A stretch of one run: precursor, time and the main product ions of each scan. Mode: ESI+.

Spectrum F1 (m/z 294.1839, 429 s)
[
294.1847 <100%>
158.9634 <10%>
]

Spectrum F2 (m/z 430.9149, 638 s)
[
362.9212 <5%>
294.9388 <12%>
227.9527 <8%>
226.9516 <100%>
158.9639 <49%>
]

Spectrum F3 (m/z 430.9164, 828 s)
[
362.9243 <7%>
294.9378 <11%>
227.9570 <5%>
226.9520 <100%>
158.9645 <21%>
]

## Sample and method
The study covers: Pseudomonas, Stenotrophomonas, Achromobacter
Instrument: maXis
Material: bacterial culture
Health: cystic fibrosis lung isolate
Title: MicrobialIsolates CFlungs
MassIVE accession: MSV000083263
